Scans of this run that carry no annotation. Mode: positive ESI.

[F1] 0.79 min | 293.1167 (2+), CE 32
Masse 324.1306, Int. 3518
Masse 254.5935, Int. 10000
Masse 249.1003, Int. 2773
Masse 245.5876, Int. 2976
Masse 213.0981, Int. 3704
Masse 160.0606, Int. 5093
Masse 133.0609, Int. 3850
Masse 110.0714, Int. 7305
Masse 88.0394, Int. 8979
Masse 84.0445, Int. 4263

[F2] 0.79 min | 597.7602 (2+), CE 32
Masse 597.7603, Int. 10000
Masse 589.2490, Int. 693
Masse 524.2334, Int. 1053
Masse 276.1542, Int. 1006
Masse 216.0983, Int. 1070
Masse 195.0870, Int. 894
Masse 129.1022, Int. 1345
Masse 110.0713, Int. 2244
Masse 105.0659, Int. 1940
Masse 84.0809, Int. 878

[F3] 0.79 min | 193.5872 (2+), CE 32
Masse 176.0825, Int. 7275
Masse 164.9847, Int. 2407
Masse 153.0656, Int. 6582
Masse 146.0271, Int. 2012
Masse 139.0681, Int. 4280
Masse 130.0639, Int. 10000
Masse 116.0659, Int. 2012
Masse 110.0717, Int. 5625
Masse 84.0446, Int. 4990
Masse 74.0599, Int. 2778

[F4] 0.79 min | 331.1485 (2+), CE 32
Masse 317.1547, Int. 2284
Masse 287.1717, Int. 2563
Masse 238.1200, Int. 3291
Masse 145.0974, Int. 2450
Masse 134.0445, Int. 4055
Masse 110.0711, Int. 2971
Masse 88.0393, Int. 4492
Masse 87.0553, Int. 2283
Masse 84.0810, Int. 2600
Masse 84.0447, Int. 10000

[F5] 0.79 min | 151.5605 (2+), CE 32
Masse 132.9581, Int. 2130
Masse 130.5555, Int. 1724
Masse 122.9740, Int. 1942
Masse 118.9427, Int. 3137
Masse 110.0719, Int. 3105
Masse 104.9634, Int. 10000
Masse 90.9478, Int. 4539
Masse 88.9685, Int. 2421
Masse 74.9529, Int. 1989
Masse 72.9372, Int. 4299

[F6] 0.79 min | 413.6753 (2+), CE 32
Masse 584.2381, Int. 2455
Masse 396.6478, Int. 2715
Masse 396.1572, Int. 3435
Masse 213.0986, Int. 4153
Masse 156.0776, Int. 4207
Masse 132.0778, Int. 2925
Masse 110.0713, Int. 10000
Masse 88.0390, Int. 4875
Masse 87.0551, Int. 4397
Masse 84.0441, Int. 3513

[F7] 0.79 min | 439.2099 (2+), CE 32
Masse 644.3149, Int. 5674
Masse 557.2771, Int. 6113
Masse 421.6931, Int. 7397
Masse 348.6067, Int. 5278
Masse 217.0822, Int. 6250
Masse 216.0995, Int. 6733
Masse 202.5472, Int. 7603
Masse 106.0503, Int. 10000
Masse 101.0710, Int. 8647
Masse 84.0443, Int. 9766

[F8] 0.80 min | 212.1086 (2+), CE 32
Masse 164.5396, Int. 1935
Masse 156.0767, Int. 2018
Masse 155.5330, Int. 1365
Masse 139.5310, Int. 1859
Masse 130.5263, Int. 1407
Masse 126.0552, Int. 2568
Masse 110.0714, Int. 4192
Masse 85.0287, Int. 1042
Masse 84.0446, Int. 2229
Masse 80.0495, Int. 10000

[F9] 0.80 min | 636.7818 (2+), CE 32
Masse 720.3680, Int. 579
Masse 636.7823, Int. 10000
Masse 628.2733, Int. 756
Masse 627.7776, Int. 619
Masse 605.3323, Int. 697
Masse 584.2645, Int. 519
Masse 429.2169, Int. 909
Masse 159.0765, Int. 1022
Masse 129.1018, Int. 770
Masse 110.0714, Int. 2152

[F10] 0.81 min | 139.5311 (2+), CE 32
Masse 122.0602, Int. 7927
Masse 112.0757, Int. 6001
Masse 111.0077, Int. 4350
Masse 98.0609, Int. 1736
Masse 97.0482, Int. 10000
Masse 96.0444, Int. 4565
Masse 94.0652, Int. 3326
Masse 70.0367, Int. 2008
Masse 69.0336, Int. 2232
Masse 68.9973, Int. 4764

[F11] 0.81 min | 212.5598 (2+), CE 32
Masse 166.0024, Int. 2069
Masse 158.0049, Int. 3010
Masse 144.0074, Int. 2925
Masse 140.9861, Int. 1864
Masse 131.0178, Int. 2751
Masse 122.0125, Int. 4316
Masse 121.0047, Int. 1909
Masse 110.0714, Int. 10000
Masse 85.0284, Int. 2487
Masse 80.0495, Int. 4343

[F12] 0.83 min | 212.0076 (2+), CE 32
Masse 167.0100, Int. 3198
Masse 158.0051, Int. 4783
Masse 144.0073, Int. 4087
Masse 140.9861, Int. 3586
Masse 131.0178, Int. 4497
Masse 122.0124, Int. 7031
Masse 121.0049, Int. 3252
Masse 110.0713, Int. 4702
Masse 85.0286, Int. 3320
Masse 80.0496, Int. 10000

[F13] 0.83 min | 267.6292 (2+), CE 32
Masse 433.2044, Int. 947
Masse 304.1609, Int. 1238
Masse 250.1002, Int. 1395
Masse 249.0982, Int. 10000
Masse 221.1033, Int. 6802
Masse 176.0820, Int. 3008
Masse 156.0769, Int. 5488
Masse 110.0714, Int. 6719
Masse 84.0445, Int. 1787
Masse 74.0601, Int. 1420

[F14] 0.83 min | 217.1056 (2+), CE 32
Masse 304.1613, Int. 2522
Masse 286.1509, Int. 2781
Masse 199.5880, Int. 1353
Masse 199.0966, Int. 1100
Masse 185.5896, Int. 1151
Masse 175.1190, Int. 3730
Masse 162.5869, Int. 2465
Masse 130.0499, Int. 2430
Masse 84.0445, Int. 10000
Masse 72.0809, Int. 1543

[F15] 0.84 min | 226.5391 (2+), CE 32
Masse 248.9912, Int. 2113
Masse 228.9993, Int. 10000
Masse 228.0421, Int. 6719
Masse 182.0921, Int. 2206
Masse 180.0771, Int. 4397
Masse 164.0818, Int. 4128
Masse 158.9964, Int. 2114
Masse 139.5313, Int. 2900
Masse 126.0550, Int. 7300
Masse 84.0444, Int. 4856

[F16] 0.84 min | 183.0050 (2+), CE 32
Masse 165.0140, Int. 9118
Masse 150.9984, Int. 9049
Masse 134.0045, Int. 7955
Masse 130.9824, Int. 5963
Masse 124.9995, Int. 10000
Masse 124.0097, Int. 6013
Masse 115.0043, Int. 7248
Masse 89.0071, Int. 4619
Masse 83.0490, Int. 4568
Masse 69.0337, Int. 8349

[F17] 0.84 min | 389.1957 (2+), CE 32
Masse 389.1956, Int. 10000
Masse 239.1224, Int. 695
Masse 175.1184, Int. 1049
Masse 166.1135, Int. 822
Masse 116.0705, Int. 975
Masse 112.0874, Int. 635
Masse 110.0718, Int. 1077
Masse 84.0806, Int. 602
Masse 84.0445, Int. 1044
Masse 70.0652, Int. 802

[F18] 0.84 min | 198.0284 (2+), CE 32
Masse 248.9922, Int. 1879
Masse 158.9947, Int. 2542
Masse 154.1340, Int. 10000
Masse 139.5312, Int. 4009
Masse 130.5261, Int. 2507
Masse 126.0544, Int. 2024
Masse 95.0605, Int. 8511
Masse 85.0284, Int. 2795
Masse 84.0441, Int. 2949
Masse 60.0811, Int. 2404

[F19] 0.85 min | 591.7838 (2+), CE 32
Masse 591.7849, Int. 10000
Masse 583.2717, Int. 1132
Masse 568.3320, Int. 803
Masse 431.2739, Int. 781
Masse 243.1085, Int. 637
Masse 226.0819, Int. 782
Masse 132.0768, Int. 1362
Masse 110.0714, Int. 1775
Masse 87.0553, Int. 777
Masse 84.0444, Int. 699

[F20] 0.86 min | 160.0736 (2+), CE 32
Masse 156.0770, Int. 453
Masse 147.0438, Int. 410
Masse 136.0755, Int. 362
Masse 130.5548, Int. 566
Masse 110.0708, Int. 819
Masse 101.0598, Int. 10000
Masse 96.0445, Int. 480
Masse 83.0492, Int. 995
Masse 60.0810, Int. 3957
Masse 55.0547, Int. 1170

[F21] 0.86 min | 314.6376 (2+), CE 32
Masse 368.1576, Int. 2554
Masse 350.1457, Int. 2240
Masse 276.1133, Int. 4624
Masse 267.6006, Int. 3547
Masse 249.0987, Int. 2690
Masse 221.1030, Int. 2656
Masse 133.0611, Int. 5176
Masse 110.0714, Int. 8516
Masse 88.0393, Int. 10000
Masse 84.0444, Int. 5078

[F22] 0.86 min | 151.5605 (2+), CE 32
Masse 147.0440, Int. 5005
Masse 132.9582, Int. 4771
Masse 130.5553, Int. 5918
Masse 118.9426, Int. 4717
Masse 110.0718, Int. 9053
Masse 107.5524, Int. 5479
Masse 104.9635, Int. 10000
Masse 88.9685, Int. 8618
Masse 74.9529, Int. 4814
Masse 72.9373, Int. 4424

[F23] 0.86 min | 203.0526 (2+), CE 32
Masse 203.0523, Int. 8950
Masse 142.0499, Int. 1487
Masse 140.0707, Int. 1031
Masse 129.1387, Int. 10000
Masse 116.0705, Int. 6226
Masse 112.1121, Int. 5894
Masse 100.0393, Int. 1504
Masse 84.0807, Int. 1220
Masse 84.0445, Int. 1392
Masse 60.0445, Int. 1034

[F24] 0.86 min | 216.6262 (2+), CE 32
Masse 315.1679, Int. 3084
Masse 304.1612, Int. 2541
Masse 286.1515, Int. 3336
Masse 175.1195, Int. 3869
Masse 162.5864, Int. 1951
Masse 130.0502, Int. 2474
Masse 129.1026, Int. 2749
Masse 84.0809, Int. 2509
Masse 84.0445, Int. 10000
Masse 72.0809, Int. 9151

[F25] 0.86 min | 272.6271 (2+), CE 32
Masse 370.1369, Int. 4686
Masse 175.1190, Int. 9068
Masse 141.0662, Int. 5991
Masse 113.0710, Int. 3480
Masse 112.0873, Int. 5469
Masse 110.0715, Int. 10000
Masse 98.0238, Int. 5592
Masse 84.0808, Int. 3764
Masse 70.0653, Int. 9894
Masse 70.0290, Int. 4379

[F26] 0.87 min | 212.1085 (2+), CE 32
Masse 189.1066, Int. 2974
Masse 170.0924, Int. 5350
Masse 166.0975, Int. 6535
Masse 158.0052, Int. 3240
Masse 156.0766, Int. 5144
Masse 131.0179, Int. 2925
Masse 124.0871, Int. 10000
Masse 122.0125, Int. 4606
Masse 110.0714, Int. 9312
Masse 80.0496, Int. 4103

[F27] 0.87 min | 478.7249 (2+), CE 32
Masse 478.7245, Int. 4634
Masse 470.2189, Int. 2401
Masse 469.7201, Int. 5713
Masse 258.1455, Int. 10000
Masse 129.1024, Int. 6270
Masse 129.0678, Int. 1906
Masse 110.0714, Int. 4077
Masse 102.0549, Int. 1453
Masse 84.0807, Int. 2917
Masse 84.0445, Int. 2595

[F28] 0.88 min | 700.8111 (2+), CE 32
Masse 848.4225, Int. 420
Masse 733.3995, Int. 410
Masse 700.8127, Int. 10000
Masse 692.3008, Int. 791
Masse 691.8100, Int. 419
Masse 493.2433, Int. 805
Masse 253.0931, Int. 446
Masse 159.0763, Int. 532
Masse 129.1024, Int. 493
Masse 110.0714, Int. 1559

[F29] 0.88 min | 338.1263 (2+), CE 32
Masse 274.0913, Int. 2627
Masse 217.0637, Int. 3232
Masse 204.0864, Int. 5801
Masse 168.0656, Int. 4590
Masse 167.0338, Int. 2527
Masse 138.0547, Int. 10000
Masse 121.0283, Int. 3613
Masse 110.0716, Int. 6455
Masse 84.0807, Int. 3086
Masse 84.0443, Int. 3186

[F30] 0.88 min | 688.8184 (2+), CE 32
Masse 821.3203, Int. 715
Masse 688.8196, Int. 10000
Masse 679.8115, Int. 750
Masse 620.2894, Int. 431
Masse 569.2311, Int. 467
Masse 213.0979, Int. 1181
Masse 195.0881, Int. 468
Masse 156.0769, Int. 2019
Masse 129.1024, Int. 585
Masse 110.0714, Int. 2301

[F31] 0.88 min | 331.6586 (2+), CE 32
Masse 561.2646, Int. 3501
Masse 432.2201, Int. 9951
Masse 256.1291, Int. 3025
Masse 238.1189, Int. 5742
Masse 231.0977, Int. 3267
Masse 203.1026, Int. 7969
Masse 185.0921, Int. 3943
Masse 145.0979, Int. 3259
Masse 84.0445, Int. 7646
Masse 74.0601, Int. 10000

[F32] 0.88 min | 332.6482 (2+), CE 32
Masse 204.0982, Int. 10000
Masse 187.0716, Int. 8877
Masse 170.0446, Int. 6191
Masse 145.0605, Int. 2871
Masse 124.0394, Int. 3948
Masse 106.0501, Int. 4604
Masse 87.0554, Int. 6885
Masse 84.0808, Int. 2551
Masse 84.0445, Int. 9102
Masse 74.0602, Int. 5122

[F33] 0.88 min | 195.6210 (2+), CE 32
Masse 234.1446, Int. 2205
Masse 168.0656, Int. 1046
Masse 150.0560, Int. 1342
Masse 147.1127, Int. 1631
Masse 130.0869, Int. 1655
Masse 129.1024, Int. 10000
Masse 125.0711, Int. 945
Masse 84.0808, Int. 3547
Masse 84.0445, Int. 1254
Masse 72.0809, Int. 4160

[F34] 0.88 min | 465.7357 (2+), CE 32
Masse 465.7361, Int. 1912
Masse 444.2413, Int. 2637
Masse 443.7406, Int. 7744
Masse 244.0792, Int. 10000
Masse 147.0764, Int. 1528
Masse 130.0500, Int. 1326
Masse 129.1023, Int. 1895
Masse 101.0710, Int. 1555
Masse 84.0807, Int. 1010
Masse 84.0445, Int. 1589

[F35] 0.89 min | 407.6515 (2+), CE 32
Masse 628.2331, Int. 1423
Masse 399.1597, Int. 970
Masse 253.0929, Int. 2026
Masse 187.0715, Int. 2883
Masse 159.0766, Int. 10000
Masse 141.0660, Int. 1782
Masse 110.0715, Int. 4526
Masse 99.0555, Int. 968
Masse 88.0394, Int. 3452
Masse 84.0445, Int. 1107

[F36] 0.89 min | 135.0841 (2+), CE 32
Masse 156.0769, Int. 4414
Masse 111.0747, Int. 476
Masse 110.0714, Int. 10000
Masse 107.0854, Int. 488
Masse 107.0487, Int. 757
Masse 95.0602, Int. 588
Masse 87.1001, Int. 1088
Masse 86.0965, Int. 4700
Masse 84.9599, Int. 374
Masse 69.0701, Int. 1094

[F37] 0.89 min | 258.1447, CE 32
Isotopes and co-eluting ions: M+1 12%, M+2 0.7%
Masse 258.1471, Int. 10000
Masse 240.1354, Int. 1561
Masse 222.1248, Int. 823
Masse 157.0984, Int. 911
Masse 147.1127, Int. 1581
Masse 130.0867, Int. 2048
Masse 129.1024, Int. 7622
Masse 104.1070, Int. 2527
Masse 84.0808, Int. 3359
Masse 84.0442, Int. 1996

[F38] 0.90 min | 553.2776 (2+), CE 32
Masse 553.2785, Int. 10000
Masse 240.1347, Int. 948
Masse 234.1087, Int. 1185
Masse 231.0976, Int. 1293
Masse 203.1026, Int. 1849
Masse 186.1241, Int. 779
Masse 147.0768, Int. 1118
Masse 130.0501, Int. 881
Masse 129.1024, Int. 3967
Masse 84.0808, Int. 1493

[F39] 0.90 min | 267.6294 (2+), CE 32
Masse 433.2044, Int. 1232
Masse 304.1643, Int. 1324
Masse 249.0985, Int. 10000
Masse 221.1032, Int. 6172
Masse 176.0813, Int. 2478
Masse 175.1198, Int. 1048
Masse 156.0771, Int. 4839
Masse 110.0714, Int. 6045
Masse 84.0444, Int. 1989
Masse 74.0605, Int. 1575

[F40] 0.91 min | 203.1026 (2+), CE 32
Masse 203.1026, Int. 2467
Masse 144.0655, Int. 1312
Masse 138.0549, Int. 2786
Masse 129.1387, Int. 10000
Masse 126.0550, Int. 2800
Masse 116.0706, Int. 7471
Masse 112.1120, Int. 5713
Masse 84.0808, Int. 1134
Masse 84.0443, Int. 1238
Masse 60.0446, Int. 1315

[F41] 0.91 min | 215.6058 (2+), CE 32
Masse 198.0673, Int. 4157
Masse 180.1024, Int. 10000
Masse 175.1196, Int. 3820
Masse 173.9855, Int. 4958
Masse 169.0682, Int. 4218
Masse 150.0177, Int. 3368
Masse 138.0919, Int. 3200
Masse 84.0807, Int. 6011
Masse 72.0808, Int. 3071
Masse 70.0651, Int. 4373

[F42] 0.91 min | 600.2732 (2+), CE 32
Masse 600.2746, Int. 10000
Masse 591.7637, Int. 863
Masse 591.2706, Int. 710
Masse 542.7597, Int. 591
Masse 536.2263, Int. 885
Masse 532.3221, Int. 551
Masse 392.7063, Int. 925
Masse 253.0925, Int. 594
Masse 159.0765, Int. 1350
Masse 110.0714, Int. 2286

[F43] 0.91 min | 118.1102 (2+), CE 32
Masse 72.0808, Int. 10000
Masse 55.0545, Int. 793

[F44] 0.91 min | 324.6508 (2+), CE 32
Masse 433.2036, Int. 2194
Masse 316.1392, Int. 2119
Masse 315.6453, Int. 1827
Masse 304.1610, Int. 3516
Masse 293.1345, Int. 2478
Masse 175.1192, Int. 3064
Masse 112.0511, Int. 10000
Masse 110.0720, Int. 1942
Masse 87.0554, Int. 3354
Masse 84.0445, Int. 2247

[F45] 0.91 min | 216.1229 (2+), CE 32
Masse 216.1237, Int. 10000
Masse 186.0853, Int. 183
Masse 180.1020, Int. 738
Masse 175.1192, Int. 179
Masse 173.9852, Int. 287
Masse 150.0185, Int. 190
Masse 138.0910, Int. 252
Masse 112.0886, Int. 159
Masse 72.0808, Int. 201
Masse 70.0653, Int. 272

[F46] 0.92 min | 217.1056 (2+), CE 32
Masse 304.1616, Int. 1890
Masse 286.1505, Int. 3933
Masse 200.0921, Int. 2614
Masse 188.9239, Int. 1912
Masse 175.1185, Int. 2229
Masse 170.9140, Int. 2165
Masse 154.0864, Int. 5906
Masse 130.0502, Int. 2655
Masse 84.0445, Int. 10000
Masse 72.0809, Int. 2897

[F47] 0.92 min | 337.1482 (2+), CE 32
Masse 337.1486, Int. 10000
Masse 319.1393, Int. 175
Masse 262.1163, Int. 3132
Masse 220.0247, Int. 109
Masse 151.0475, Int. 339

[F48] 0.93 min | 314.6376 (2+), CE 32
Masse 240.1341, Int. 3904
Masse 223.1071, Int. 809
Masse 222.1235, Int. 1078
Masse 214.1188, Int. 373
Masse 204.1348, Int. 389
Masse 195.1134, Int. 409
Masse 139.0869, Int. 335
Masse 129.1023, Int. 10000
Masse 84.0808, Int. 1318
Masse 84.0444, Int. 428

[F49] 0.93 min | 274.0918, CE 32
Masse 214.0711, Int. 2079
Masse 197.0446, Int. 4988
Masse 196.0606, Int. 2341
Masse 179.0341, Int. 2472
Masse 172.0606, Int. 1591
Masse 167.0341, Int. 6699
Masse 151.0392, Int. 2378
Masse 150.0553, Int. 1903
Masse 121.0285, Int. 10000
Masse 60.0447, Int. 1594

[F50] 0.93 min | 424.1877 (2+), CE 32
Masse 424.1884, Int. 10000
Masse 415.1825, Int. 1192
Masse 378.1399, Int. 1497
Masse 350.6619, Int. 2654
Masse 304.1500, Int. 1166
Masse 195.0869, Int. 2170
Masse 129.1023, Int. 3240
Masse 110.0714, Int. 7129
Masse 84.0808, Int. 3347
Masse 84.0445, Int. 1636

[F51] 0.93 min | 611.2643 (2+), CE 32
Masse 690.2085, Int. 446
Masse 611.2650, Int. 10000
Masse 602.7579, Int. 704
Masse 602.2612, Int. 642
Masse 553.7497, Int. 660
Masse 547.7168, Int. 954
Masse 547.2169, Int. 2678
Masse 538.2167, Int. 421
Masse 489.7051, Int. 576
Masse 438.1230, Int. 782

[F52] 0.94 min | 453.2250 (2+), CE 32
Masse 474.2340, Int. 344
Masse 453.2255, Int. 10000
Masse 444.7104, Int. 539
Masse 389.6946, Int. 473
Masse 389.1957, Int. 2134
Masse 380.1913, Int. 516
Masse 227.1137, Int. 653
Masse 115.0870, Int. 516
Masse 84.0445, Int. 467
Masse 70.0652, Int. 594

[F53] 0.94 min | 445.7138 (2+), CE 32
Masse 431.5452, Int. 2517
Masse 431.2100, Int. 4734
Masse 424.2207, Int. 3281
Masse 423.7191, Int. 10000
Masse 243.1089, Int. 2981
Masse 156.0770, Int. 1785
Masse 129.1024, Int. 9629
Masse 118.0864, Int. 3362
Masse 110.0714, Int. 5078
Masse 84.0808, Int. 4893

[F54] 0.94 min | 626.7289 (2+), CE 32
Masse 647.3441, Int. 2417
Masse 626.7314, Int. 6295
Masse 618.2321, Int. 5432
Masse 605.2197, Int. 8470
Masse 604.7175, Int. 10000
Masse 596.2165, Int. 5835
Masse 595.7175, Int. 4941
Masse 582.7205, Int. 3159
Masse 397.6510, Int. 2542
Masse 110.0708, Int. 3044

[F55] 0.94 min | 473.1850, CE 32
Masse 430.2031, Int. 806
Masse 252.0956, Int. 10000
Masse 196.0611, Int. 356
Masse 175.1193, Int. 600
Masse 155.0427, Int. 3501
Masse 110.0711, Int. 715
Masse 84.0815, Int. 320
Masse 70.0653, Int. 365

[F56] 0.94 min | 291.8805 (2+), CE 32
Masse 274.0912, Int. 10000
Masse 273.1128, Int. 6716
Masse 232.0818, Int. 4794
Masse 214.0700, Int. 4127
Masse 197.0442, Int. 4647
Masse 192.0550, Int. 4216
Masse 167.0341, Int. 6110
Masse 121.0285, Int. 6134
Masse 103.0390, Int. 3515
Masse 84.0805, Int. 3531

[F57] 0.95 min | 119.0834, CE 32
Masse 73.0844, Int. 10000
Masse 72.0808, Int. 3308
Masse 56.0579, Int. 822

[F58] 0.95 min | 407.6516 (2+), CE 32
Masse 628.2330, Int. 785
Masse 253.0924, Int. 723
Masse 204.1231, Int. 10000
Masse 187.0719, Int. 1274
Masse 159.0765, Int. 4160
Masse 145.0497, Int. 668
Masse 141.0659, Int. 800
Masse 110.0714, Int. 1667
Masse 88.0394, Int. 1484
Masse 85.0284, Int. 1385

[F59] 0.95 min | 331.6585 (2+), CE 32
Masse 561.2617, Int. 3723
Masse 433.2207, Int. 2666
Masse 432.2199, Int. 8887
Masse 231.0978, Int. 3413
Masse 203.1027, Int. 7974
Masse 185.0927, Int. 2695
Masse 147.0771, Int. 2632
Masse 102.0549, Int. 2571
Masse 84.0444, Int. 7441
Masse 74.0601, Int. 10000

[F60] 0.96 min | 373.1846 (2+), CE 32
Masse 355.1814, Int. 567
Masse 298.1570, Int. 769
Masse 241.1373, Int. 6271
Masse 240.1342, Int. 2638
Masse 223.1270, Int. 1683
Masse 222.1232, Int. 824
Masse 130.1058, Int. 5971
Masse 129.1023, Int. 10000
Masse 85.0845, Int. 543
Masse 84.0807, Int. 1504

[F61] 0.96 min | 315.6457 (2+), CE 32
Masse 241.1358, Int. 390
Masse 240.1342, Int. 3550
Masse 223.1069, Int. 790
Masse 222.1238, Int. 1064
Masse 195.1126, Int. 414
Masse 139.0863, Int. 351
Masse 130.1060, Int. 497
Masse 129.1024, Int. 10000
Masse 84.0809, Int. 1566
Masse 84.0445, Int. 396

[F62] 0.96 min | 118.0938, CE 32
Masse 72.0809, Int. 10000
Masse 55.0546, Int. 919

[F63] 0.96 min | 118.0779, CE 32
Masse 72.0809, Int. 10000
Masse 55.0546, Int. 961

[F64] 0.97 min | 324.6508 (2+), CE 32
Masse 433.2023, Int. 3662
Masse 316.1389, Int. 3010
Masse 315.6456, Int. 2732
Masse 304.1609, Int. 5781
Masse 293.1354, Int. 3938
Masse 175.1195, Int. 4541
Masse 174.0386, Int. 10000
Masse 87.0553, Int. 4963
Masse 84.0445, Int. 2764
Masse 72.0807, Int. 3269

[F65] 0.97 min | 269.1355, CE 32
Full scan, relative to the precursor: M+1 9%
Masse 156.0768, Int. 502
Masse 152.0568, Int. 10000
Masse 110.0715, Int. 451

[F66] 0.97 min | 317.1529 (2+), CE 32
Masse 470.2359, Int. 1103
Masse 317.1570, Int. 5151
Masse 276.1554, Int. 1129
Masse 195.0873, Int. 2078
Masse 136.0758, Int. 10000
Masse 129.1023, Int. 2148
Masse 119.0492, Int. 1163
Masse 110.0714, Int. 1714
Masse 102.0550, Int. 969
Masse 84.0808, Int. 1130

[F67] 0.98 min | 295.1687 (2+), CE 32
Masse 490.2632, Int. 2091
Masse 419.2238, Int. 1621
Masse 234.1088, Int. 862
Masse 186.1239, Int. 1631
Masse 171.1128, Int. 1081
Masse 143.1182, Int. 1892
Masse 129.1022, Int. 4819
Masse 84.0806, Int. 1030
Masse 72.0808, Int. 10000
Masse 55.0545, Int. 808

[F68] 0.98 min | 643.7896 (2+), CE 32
Masse 734.3804, Int. 591
Masse 643.7903, Int. 10000
Masse 635.2795, Int. 781
Masse 634.7870, Int. 646
Masse 619.3540, Int. 616
Masse 591.2704, Int. 626
Masse 436.2232, Int. 876
Masse 159.0766, Int. 922
Masse 129.1023, Int. 662
Masse 110.0715, Int. 1895

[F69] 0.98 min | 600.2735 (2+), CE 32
Masse 600.2767, Int. 10000
Masse 591.7694, Int. 945
Masse 591.2719, Int. 609
Masse 536.2308, Int. 659
Masse 532.3199, Int. 552
Masse 392.7107, Int. 762
Masse 159.0768, Int. 1020
Masse 129.1024, Int. 671
Masse 110.0714, Int. 2080
Masse 84.0807, Int. 471

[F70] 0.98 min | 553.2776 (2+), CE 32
Masse 553.2769, Int. 10000
Masse 240.1357, Int. 856
Masse 234.1075, Int. 959
Masse 231.0978, Int. 1248
Masse 203.1026, Int. 1649
Masse 186.1229, Int. 671
Masse 147.0765, Int. 1046
Masse 130.0499, Int. 715
Masse 129.1022, Int. 3467
Masse 84.0808, Int. 1324

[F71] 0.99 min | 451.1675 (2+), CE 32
Masse 253.0929, Int. 2467
Masse 187.0715, Int. 3723
Masse 159.0766, Int. 10000
Masse 156.0768, Int. 1772
Masse 141.0662, Int. 1725
Masse 129.1027, Int. 1897
Masse 110.0714, Int. 7290
Masse 106.0502, Int. 2764
Masse 88.0394, Int. 4331
Masse 84.0809, Int. 1991

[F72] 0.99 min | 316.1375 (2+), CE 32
Masse 241.1369, Int. 5739
Masse 240.1342, Int. 1279
Masse 224.1110, Int. 1038
Masse 223.1268, Int. 1806
Masse 130.1057, Int. 7814
Masse 129.1023, Int. 10000
Masse 85.0845, Int. 721
Masse 84.0809, Int. 1753
Masse 84.0444, Int. 960
Masse 72.0810, Int. 774

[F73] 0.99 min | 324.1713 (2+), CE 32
Masse 548.2701, Int. 1172
Masse 419.2254, Int. 2330
Masse 249.0987, Int. 1096
Masse 234.1083, Int. 1000
Masse 221.1037, Int. 1094
Masse 201.1233, Int. 2286
Masse 186.1238, Int. 1461
Masse 129.1022, Int. 5010
Masse 84.0805, Int. 1051
Masse 72.0808, Int. 10000

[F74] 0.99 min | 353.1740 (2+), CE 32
Masse 475.2516, Int. 5386
Masse 240.1343, Int. 3052
Masse 231.0979, Int. 3364
Masse 203.1027, Int. 8228
Masse 147.0768, Int. 2325
Masse 140.0707, Int. 3118
Masse 129.1023, Int. 10000
Masse 84.0809, Int. 3262
Masse 84.0445, Int. 5117
Masse 74.0601, Int. 8755

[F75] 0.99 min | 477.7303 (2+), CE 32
Masse 477.7309, Int. 8892
Masse 459.2093, Int. 1481
Masse 396.1992, Int. 1176
Masse 387.1930, Int. 1509
Masse 381.1790, Int. 1086
Masse 373.1951, Int. 955
Masse 319.1383, Int. 849
Masse 195.0854, Int. 1411
Masse 129.1021, Int. 818
Masse 110.0714, Int. 10000

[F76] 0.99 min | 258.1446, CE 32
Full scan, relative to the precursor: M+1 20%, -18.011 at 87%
Masse 241.0751, Int. 1438
Masse 240.1352, Int. 2276
Masse 148.0606, Int. 1415
Masse 147.1130, Int. 1791
Masse 130.0862, Int. 3277
Masse 130.0506, Int. 2446
Masse 129.1023, Int. 9599
Masse 104.1071, Int. 10000
Masse 84.0809, Int. 5282
Masse 84.0444, Int. 6993

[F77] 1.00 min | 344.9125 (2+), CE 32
Masse 328.1137, Int. 4077
Masse 310.1031, Int. 3521
Masse 270.1079, Int. 5391
Masse 242.1136, Int. 4053
Masse 199.0714, Int. 10000
Masse 128.0707, Int. 3713
Masse 113.0709, Int. 2039
Masse 110.0597, Int. 4036
Masse 102.0551, Int. 2441
Masse 84.0444, Int. 2585

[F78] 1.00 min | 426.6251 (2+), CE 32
Masse 545.2435, Int. 5815
Masse 426.6251, Int. 2771
Masse 272.0199, Int. 1901
Masse 253.0973, Int. 1943
Masse 187.0728, Int. 2045
Masse 160.0798, Int. 2666
Masse 159.0767, Int. 8486
Masse 129.1022, Int. 2612
Masse 110.0714, Int. 10000
Masse 88.0395, Int. 3140

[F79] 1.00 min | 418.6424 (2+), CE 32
Masse 403.8764, Int. 3296
Masse 403.5430, Int. 5410
Masse 234.1090, Int. 3452
Masse 186.1240, Int. 2930
Masse 159.0766, Int. 3442
Masse 147.1125, Int. 3301
Masse 130.0864, Int. 3328
Masse 129.1023, Int. 10000
Masse 110.0716, Int. 5537
Masse 84.0809, Int. 7852

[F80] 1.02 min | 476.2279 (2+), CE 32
Masse 476.2287, Int. 10000
Masse 467.2236, Int. 349
Masse 175.1193, Int. 1074
Masse 175.0720, Int. 430
Masse 166.1138, Int. 365
Masse 147.0767, Int. 861
Masse 129.0660, Int. 525
Masse 112.0873, Int. 460
Masse 102.0551, Int. 643
Masse 70.0653, Int. 591

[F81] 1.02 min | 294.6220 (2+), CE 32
Masse 370.1358, Int. 5093
Masse 290.1453, Int. 3193
Masse 242.5931, Int. 3149
Masse 175.1190, Int. 8179
Masse 141.0655, Int. 4246
Masse 140.0342, Int. 9800
Masse 112.0873, Int. 5215
Masse 98.0235, Int. 7134
Masse 88.0393, Int. 10000
Masse 70.0653, Int. 5146

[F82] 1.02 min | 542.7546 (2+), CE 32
Masse 534.2437, Int. 1003
Masse 521.2504, Int. 1317
Masse 520.7498, Int. 4460
Masse 520.2499, Int. 10000
Masse 511.7394, Int. 1212
Masse 511.2432, Int. 1057
Masse 392.7054, Int. 1179
Masse 129.1022, Int. 1055
Masse 113.0709, Int. 1076
Masse 110.0714, Int. 4299

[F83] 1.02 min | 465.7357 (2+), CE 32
Masse 465.7362, Int. 2749
Masse 444.2406, Int. 3462
Masse 443.7407, Int. 10000
Masse 244.0787, Int. 1522
Masse 147.0766, Int. 1963
Masse 130.0499, Int. 1538
Masse 129.1024, Int. 2172
Masse 101.0709, Int. 1918
Masse 84.0809, Int. 1188
Masse 84.0444, Int. 1990

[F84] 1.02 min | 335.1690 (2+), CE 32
Masse 330.1432, Int. 1912
Masse 195.0869, Int. 2164
Masse 159.0762, Int. 2196
Masse 148.0602, Int. 1698
Masse 129.1023, Int. 3318
Masse 114.0550, Int. 1945
Masse 110.0715, Int. 10000
Masse 102.0551, Int. 3130
Masse 84.0808, Int. 4688
Masse 84.0444, Int. 4551

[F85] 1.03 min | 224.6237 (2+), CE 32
Masse 234.1448, Int. 7295
Masse 227.0412, Int. 3696
Masse 187.1078, Int. 10000
Masse 147.1131, Int. 3916
Masse 142.0867, Int. 2334
Masse 130.0865, Int. 3022
Masse 129.1025, Int. 6343
Masse 127.0867, Int. 3069
Masse 84.0809, Int. 5396
Masse 72.0809, Int. 4482

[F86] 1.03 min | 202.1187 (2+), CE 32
Masse 274.1867, Int. 4636
Masse 183.1128, Int. 5615
Masse 175.1190, Int. 10000
Masse 158.0925, Int. 856
Masse 156.0658, Int. 792
Masse 137.5977, Int. 835
Masse 116.0714, Int. 1011
Masse 84.0445, Int. 7744
Masse 72.0808, Int. 2874
Masse 70.0655, Int. 854

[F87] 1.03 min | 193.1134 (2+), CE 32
Masse 274.1875, Int. 4668
Masse 183.1125, Int. 4033
Masse 175.1190, Int. 9551
Masse 174.9918, Int. 4558
Masse 146.9966, Int. 4834
Masse 128.9859, Int. 6299
Masse 100.9911, Int. 3501
Masse 84.9596, Int. 3279
Masse 84.0444, Int. 10000
Masse 72.0808, Int. 4685

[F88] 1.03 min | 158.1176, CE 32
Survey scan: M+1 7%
Masse 158.1789, Int. 69
Masse 158.1654, Int. 71
Masse 158.1177, Int. 10000

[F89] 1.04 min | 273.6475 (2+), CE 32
Masse 373.1727, Int. 1401
Masse 372.1872, Int. 1035
Masse 240.1343, Int. 1230
Masse 239.1500, Int. 1343
Masse 157.0971, Int. 898
Masse 130.1057, Int. 514
Masse 129.1023, Int. 10000
Masse 121.0286, Int. 527
Masse 84.0808, Int. 898
Masse 72.0808, Int. 2717

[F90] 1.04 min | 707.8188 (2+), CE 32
Masse 862.4427, Int. 459
Masse 747.4148, Int. 388
Masse 707.8210, Int. 10000
Masse 699.3117, Int. 756
Masse 698.8177, Int. 457
Masse 500.2539, Int. 900
Masse 253.0945, Int. 361
Masse 159.0764, Int. 544
Masse 129.1019, Int. 467
Masse 110.0714, Int. 1404

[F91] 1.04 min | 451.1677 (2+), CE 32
Masse 253.0934, Int. 2446
Masse 187.0715, Int. 3557
Masse 159.0767, Int. 10000
Masse 156.0760, Int. 1718
Masse 141.0661, Int. 1729
Masse 129.1021, Int. 1963
Masse 110.0714, Int. 7671
Masse 106.0498, Int. 2261
Masse 88.0391, Int. 3813
Masse 84.0807, Int. 2288

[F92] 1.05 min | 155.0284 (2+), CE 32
Masse 201.0070, Int. 7578
Masse 146.9966, Int. 6958
Masse 128.9860, Int. 9990
Masse 119.0178, Int. 6377
Masse 110.9754, Int. 4705
Masse 110.0124, Int. 5391
Masse 100.9912, Int. 5303
Masse 92.0125, Int. 3872
Masse 83.0071, Int. 10000
Masse 74.0019, Int. 4683

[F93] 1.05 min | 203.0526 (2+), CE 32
Masse 185.0923, Int. 1481
Masse 168.0657, Int. 2869
Masse 158.0813, Int. 1403
Masse 140.0707, Int. 10000
Masse 129.1388, Int. 2194
Masse 112.1121, Int. 1240
Masse 102.0550, Int. 2319
Masse 101.0710, Int. 3789
Masse 84.0444, Int. 1559
Masse 74.0601, Int. 2725

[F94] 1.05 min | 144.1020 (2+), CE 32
Masse 175.1200, Int. 2337
Masse 144.1031, Int. 5176
Masse 127.0394, Int. 2236
Masse 126.0550, Int. 3225
Masse 99.0442, Int. 10000
Masse 98.0964, Int. 5248
Masse 98.0602, Int. 5811
Masse 86.0964, Int. 3055
Masse 71.0493, Int. 2501
Masse 70.0652, Int. 2291

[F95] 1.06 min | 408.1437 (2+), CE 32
Masse 629.2158, Int. 1545
Masse 368.1195, Int. 1033
Masse 253.0923, Int. 2065
Masse 187.0715, Int. 3247
Masse 159.0765, Int. 10000
Masse 141.0660, Int. 2262
Masse 129.1021, Int. 944
Masse 110.0714, Int. 5210
Masse 88.0392, Int. 2837
Masse 84.0445, Int. 1738

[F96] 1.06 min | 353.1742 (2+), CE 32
Masse 475.2492, Int. 4622
Masse 240.1335, Int. 3157
Masse 231.0960, Int. 3215
Masse 203.1027, Int. 7666
Masse 140.0710, Int. 2776
Masse 129.1023, Int. 10000
Masse 85.0285, Int. 4414
Masse 84.0809, Int. 3713
Masse 84.0444, Int. 5962
Masse 74.0601, Int. 9487

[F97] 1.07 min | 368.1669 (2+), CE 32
Masse 534.2520, Int. 6562
Masse 359.6549, Int. 4304
Masse 359.1633, Int. 3762
Masse 350.6484, Int. 4067
Masse 304.1609, Int. 7632
Masse 202.0818, Int. 5063
Masse 175.1190, Int. 6411
Masse 157.0614, Int. 3704
Masse 115.0501, Int. 4504
Masse 60.0447, Int. 10000

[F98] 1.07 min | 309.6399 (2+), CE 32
Masse 237.0288, Int. 4131
Masse 219.0177, Int. 3328
Masse 191.0224, Int. 3044
Masse 173.0134, Int. 2776
Masse 154.0497, Int. 1932
Masse 130.0501, Int. 5190
Masse 129.1024, Int. 4148
Masse 128.9862, Int. 2859
Masse 84.0808, Int. 3533
Masse 84.0445, Int. 10000

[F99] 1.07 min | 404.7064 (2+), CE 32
Masse 431.2724, Int. 1653
Masse 404.7067, Int. 10000
Masse 396.1952, Int. 608
Masse 369.1886, Int. 1198
Masse 360.1773, Int. 724
Masse 284.6692, Int. 1517
Masse 129.1024, Int. 1090
Masse 110.0714, Int. 5249
Masse 84.0809, Int. 931
Masse 84.0444, Int. 1039

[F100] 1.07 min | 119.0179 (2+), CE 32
Masse 128.9857, Int. 2102
Masse 110.9752, Int. 2661
Masse 102.0551, Int. 1420
Masse 92.0127, Int. 1218
Masse 83.0071, Int. 2007
Masse 74.0600, Int. 4512
Masse 73.0843, Int. 10000
Masse 72.0809, Int. 2671
Masse 56.9424, Int. 1165
Masse 56.0498, Int. 1931

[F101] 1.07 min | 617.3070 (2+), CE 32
Masse 617.3083, Int. 10000
Masse 609.2911, Int. 2480
Masse 608.7964, Int. 6479
Masse 608.3052, Int. 4294
Masse 234.1085, Int. 1536
Masse 147.0767, Int. 1449
Masse 140.0704, Int. 1082
Masse 130.0501, Int. 1070
Masse 129.1024, Int. 5054
Masse 102.0551, Int. 1102

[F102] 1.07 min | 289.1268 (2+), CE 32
Masse 271.1173, Int. 3394
Masse 244.1295, Int. 2280
Masse 154.0498, Int. 2722
Masse 147.0768, Int. 1993
Masse 130.0497, Int. 6250
Masse 129.1023, Int. 7163
Masse 106.0500, Int. 4436
Masse 84.0809, Int. 10000
Masse 84.0446, Int. 9302
Masse 60.0447, Int. 5347

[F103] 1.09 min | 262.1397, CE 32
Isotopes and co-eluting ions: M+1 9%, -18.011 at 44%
Masse 244.1205, Int. 2477
Masse 216.1231, Int. 5151
Masse 198.1127, Int. 1376
Masse 187.1078, Int. 3875
Masse 172.0965, Int. 1037
Masse 163.0714, Int. 6074
Masse 159.1131, Int. 2644
Masse 84.0809, Int. 2355
Masse 72.0809, Int. 10000
Masse 60.0447, Int. 1285

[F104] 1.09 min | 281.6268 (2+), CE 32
Masse 304.1616, Int. 1489
Masse 300.0630, Int. 2644
Masse 299.0616, Int. 10000
Masse 208.1006, Int. 1545
Masse 199.0929, Int. 1359
Masse 188.9846, Int. 1992
Masse 175.1191, Int. 1770
Masse 130.0500, Int. 1929
Masse 116.9635, Int. 1388
Masse 84.0445, Int. 4292

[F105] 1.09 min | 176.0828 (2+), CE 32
Masse 166.0106, Int. 2365
Masse 153.0796, Int. 2529
Masse 144.1020, Int. 3301
Masse 139.5312, Int. 2937
Masse 134.0447, Int. 10000
Masse 131.0185, Int. 3394
Masse 116.0344, Int. 2517
Masse 105.9348, Int. 5366
Masse 88.0394, Int. 6064
Masse 84.9597, Int. 2439

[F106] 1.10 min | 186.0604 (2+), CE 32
Masse 177.5469, Int. 1270
Masse 168.0653, Int. 2432
Masse 163.0575, Int. 1060
Masse 144.0655, Int. 5879
Masse 138.0550, Int. 10000
Masse 136.0618, Int. 4189
Masse 126.0551, Int. 5742
Masse 98.0600, Int. 1248
Masse 96.0442, Int. 1021
Masse 84.0445, Int. 1160

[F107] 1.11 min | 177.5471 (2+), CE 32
Masse 159.0150, Int. 2326
Masse 151.9769, Int. 2007
Masse 136.0618, Int. 10000
Masse 133.9660, Int. 2795
Masse 131.0192, Int. 3300
Masse 116.9634, Int. 1713
Masse 115.9554, Int. 2207
Masse 113.0083, Int. 2690
Masse 89.9400, Int. 2816
Masse 72.9374, Int. 1205

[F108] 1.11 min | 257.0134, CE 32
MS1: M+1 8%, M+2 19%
Masse 239.1124, Int. 2468
Masse 203.0028, Int. 6948
Masse 184.9923, Int. 7754
Masse 184.9524, Int. 498
Masse 156.9976, Int. 10000
Masse 156.0778, Int. 742
Masse 130.9818, Int. 3215
Masse 112.9720, Int. 665
Masse 110.0714, Int. 7944
Masse 100.0753, Int. 762

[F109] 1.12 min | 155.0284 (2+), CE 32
Masse 201.0067, Int. 7070
Masse 165.0072, Int. 3401
Masse 146.9971, Int. 5884
Masse 128.9857, Int. 10000
Masse 119.0176, Int. 7275
Masse 110.9757, Int. 4712
Masse 110.0125, Int. 5713
Masse 100.9914, Int. 4485
Masse 83.0071, Int. 9829
Masse 74.0021, Int. 3999

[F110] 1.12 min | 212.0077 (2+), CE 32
Masse 248.9918, Int. 1661
Masse 179.9997, Int. 10000
Masse 158.9952, Int. 3491
Masse 156.9971, Int. 8540
Masse 147.9918, Int. 6333
Masse 144.0075, Int. 4053
Masse 135.0021, Int. 4519
Masse 134.0048, Int. 5303
Masse 125.0005, Int. 3430
Masse 101.9969, Int. 2495

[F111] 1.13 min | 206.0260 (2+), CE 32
Masse 161.0099, Int. 1638
Masse 147.0125, Int. 1703
Masse 140.0040, Int. 1260
Masse 138.0074, Int. 10000
Masse 134.0042, Int. 1265
Masse 130.9985, Int. 1000
Masse 129.0025, Int. 6455
Masse 125.0175, Int. 1023
Masse 116.0119, Int. 1101
Masse 101.9969, Int. 1201

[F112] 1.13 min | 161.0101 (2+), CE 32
Masse 146.9969, Int. 1721
Masse 143.0333, Int. 5229
Masse 119.0343, Int. 1847
Masse 115.0057, Int. 1437
Masse 113.0235, Int. 2222
Masse 111.0028, Int. 2371
Masse 101.9970, Int. 4192
Masse 101.0233, Int. 10000
Masse 83.0076, Int. 2092
Masse 68.9976, Int. 1664

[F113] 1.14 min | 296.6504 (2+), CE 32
Masse 378.1984, Int. 4353
Masse 299.0618, Int. 4128
Masse 281.0515, Int. 2742
Masse 216.1345, Int. 2817
Masse 187.1079, Int. 10000
Masse 142.0861, Int. 1490
Masse 136.0756, Int. 1821
Masse 129.1023, Int. 7520
Masse 127.0866, Int. 1555
Masse 72.0809, Int. 2500

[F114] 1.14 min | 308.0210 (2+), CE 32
Masse 212.5092, Int. 1130
Masse 212.0079, Int. 10000
Masse 189.0050, Int. 5312
Masse 181.9975, Int. 1505
Masse 179.9998, Int. 5889
Masse 156.9949, Int. 1886
Masse 147.9920, Int. 1738
Masse 144.0073, Int. 1313
Masse 135.0021, Int. 1484
Masse 129.0182, Int. 1586

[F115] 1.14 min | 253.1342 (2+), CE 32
Masse 291.1669, Int. 5269
Masse 216.1342, Int. 3022
Masse 187.1078, Int. 10000
Masse 142.0868, Int. 1715
Masse 129.1024, Int. 9912
Masse 127.0867, Int. 2317
Masse 88.0394, Int. 1564
Masse 84.0810, Int. 1569
Masse 72.0809, Int. 3098
Masse 61.0399, Int. 7534

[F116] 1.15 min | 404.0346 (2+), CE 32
Masse 212.5098, Int. 815
Masse 212.0080, Int. 10000
Masse 189.0052, Int. 3057
Masse 181.9980, Int. 681
Masse 179.9997, Int. 3315
Masse 156.9949, Int. 964
Masse 147.9932, Int. 673
Masse 144.0082, Int. 731
Masse 135.0019, Int. 861
Masse 129.0185, Int. 1142

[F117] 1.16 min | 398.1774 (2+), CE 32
Masse 621.2866, Int. 5327
Masse 304.1620, Int. 3665
Masse 302.1401, Int. 2856
Masse 293.1288, Int. 3713
Masse 175.1195, Int. 3633
Masse 175.0714, Int. 6016
Masse 147.0764, Int. 10000
Masse 129.0655, Int. 4619
Masse 102.0551, Int. 5425
Masse 60.0446, Int. 6123

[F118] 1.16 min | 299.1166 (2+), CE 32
Masse 301.0597, Int. 9223
Masse 285.0263, Int. 1340
Masse 283.0349, Int. 4056
Masse 281.0508, Int. 10000
Masse 267.1067, Int. 943
Masse 267.0078, Int. 924
Masse 265.0195, Int. 1599
Masse 156.0768, Int. 1389
Masse 110.0715, Int. 2299
Masse 84.0441, Int. 722

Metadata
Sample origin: Homo sapiens
Acquired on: Thermo Q Exactive HF-X Orbitrap
Birth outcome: Live birth
Material: seminal plasma
Clinical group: normal semen quality
This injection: chromatography: Reversed phase; Acquity UPLC HSS T3 C18 (100 x 2.1mm, 1.8um); seminal quality: NSQ
Title: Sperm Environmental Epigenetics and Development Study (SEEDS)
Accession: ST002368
